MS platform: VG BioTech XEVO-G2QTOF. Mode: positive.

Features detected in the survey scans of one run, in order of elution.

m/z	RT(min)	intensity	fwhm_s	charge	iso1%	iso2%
110.020	4.11	6.2e2	3	-	-	-
289.066	4.11	4.1e2	2	-	-	-
608.286	4.11	6.9e2	1	-	-	-
209.154	4.11	6.5e2	2	-	-	-
191.143	4.12	6.8e2	3	-	-	-
950.119	4.12	4.9e2	1	-	-	-
285.040	4.12	7.1e2	2	1	29	-
951.107	4.12	3.6e2	1	-	-	-
141.959	4.13	4.1e2	2	-	-	-
448.097	4.13	1.0e3	1	-	-	-
899.202	4.13	4.8e2	2	-	-	-
447.094	4.13	1.1e3	4	-	-	-
666.217	4.13	4.8e2	1	-	-	-
289.061	4.13	4.1e2	1	-	-	-
951.132	4.13	4.2e2	2	1	31	-
950.119	4.14	3.9e2	2	-	-	-
175.147	4.14	5.2e2	1	-	-	-
226.178	4.15	5.4e2	1	-	-	-
666.227	4.15	4.7e2	1	1	39	-
193.159	4.15	4.3e2	2	-	-	-
175.149	4.15	3.8e2	3	-	-	-
181.123	4.15	3.4e2	1	-	-	-
644.176	4.15	4.6e2	1	-	-	-
288.064	4.15	8.7e2	1	-	-	-
191.147	4.16	3.7e2	1	-	-	-
625.161	4.16	9.7e2	3	-	-	-
644.171	4.16	6.6e2	2	-	-	-
448.095	4.17	5.1e2	2	-	-	-
595.177	4.19	8.3e2	3	-	-	-
653.151	4.19	4.0e2	3	-	-	-
163.038	4.19	7.8e2	4	-	-	-
653.162	4.19	5.4e2	3	-	-	-
671.156	4.19	4.8e2	2	-	-	-
671.169	4.19	7.9e2	3	1	29	11
128.951	4.19	5.1e2	1	-	-	-
582.206	4.20	6.1e2	1	-	-	-
595.191	4.20	4.4e2	1	1	52	-
315.136	4.20	7.2e2	3	-	-	-
648.216	4.20	3.5e2	1	-	-	-
595.159	4.20	5.2e2	1	-	-	-
583.216	4.21	4.1e2	1	-	-	-
186.957	4.21	3.8e2	1	-	-	-
803.206	4.21	3.6e2	2	-	-	-
613.194	4.21	6.2e2	1	-	-	-
130.966	4.21	5.9e2	3	-	-	-
625.155	4.21	3.9e2	1	1	56	-
666.242	4.21	3.7e2	1	-	-	-
451.110	4.22	7.9e2	1	-	-	-
666.232	4.22	4.4e2	2	-	-	-
175.148	4.22	3.8e2	2	-	-	-
666.219	4.22	4.9e2	1	-	-	-
233.117	4.22	4.9e2	3	-	-	-
582.211	4.22	1.0e3	3	-	-	-
625.168	4.22	5.1e2	1	-	-	-
583.206	4.23	4.3e2	1	-	-	-
553.114	4.23	4.9e2	1	-	-	-
186.957	4.23	4.0e2	3	-	-	-
527.191	4.23	5.3e2	3	-	-	-
625.160	4.23	4.5e2	3	-	-	-
527.185	4.24	6.1e2	1	1	38	-
582.194	4.24	4.4e2	1	-	-	-
301.035	4.24	7.4e2	3	-	-	-
613.192	4.24	3.9e2	1	-	-	-
158.002	4.24	4.2e2	1	-	-	-
706.248	4.25	3.8e2	0	-	-	-
111.020	4.25	6.9e2	7	-	-	-
625.180	4.25	4.4e2	1	-	-	-
169.977	4.25	4.4e2	2	-	-	-
582.219	4.25	3.8e2	2	-	-	-
652.246	4.25	6.4e2	2	1	36	-
636.250	4.25	8.2e2	2	-	-	-
620.252	4.26	4.0e2	2	-	-	-
527.199	4.26	4.9e2	1	-	-	-
582.206	4.26	4.5e2	1	1	39	-
706.227	4.26	4.1e2	1	-	-	-
405.128	4.26	4.9e2	2	1	20	-
529.194	4.27	3.6e2	1	-	-	-
636.237	4.27	3.6e2	1	-	-	-
581.193	4.27	5.7e2	1	-	-	-
287.055	4.28	4.8e2	1	-	-	-
151.111	4.28	4.7e2	2	1	14	-
581.203	4.28	1.1e3	2	-	-	-
303.053	4.28	7.8e2	1	-	-	-
511.186	4.28	5.4e2	1	-	-	-
233.117	4.28	3.7e2	3	-	-	-
197.117	4.28	7.3e2	3	-	-	-
493.183	4.28	4.7e2	2	-	-	-
405.125	4.28	4.5e2	1	-	-	-
169.975	4.28	3.5e2	1	-	-	-
530.210	4.29	4.1e2	3	-	-	-
303.049	4.29	5.8e2	2	-	-	-
450.111	4.29	9.2e2	2	-	-	-
551.101	4.29	8.4e2	1	-	-	-
191.140	4.30	3.9e2	0	-	-	-
355.105	4.30	3.6e2	1	-	-	-
237.152	4.30	3.8e2	1	-	-	-
501.210	4.30	5.2e2	3	-	-	-
493.191	4.30	4.6e2	2	-	-	-
255.152	4.30	3.8e2	1	-	-	-
611.170	4.30	8.0e2	3	-	-	-
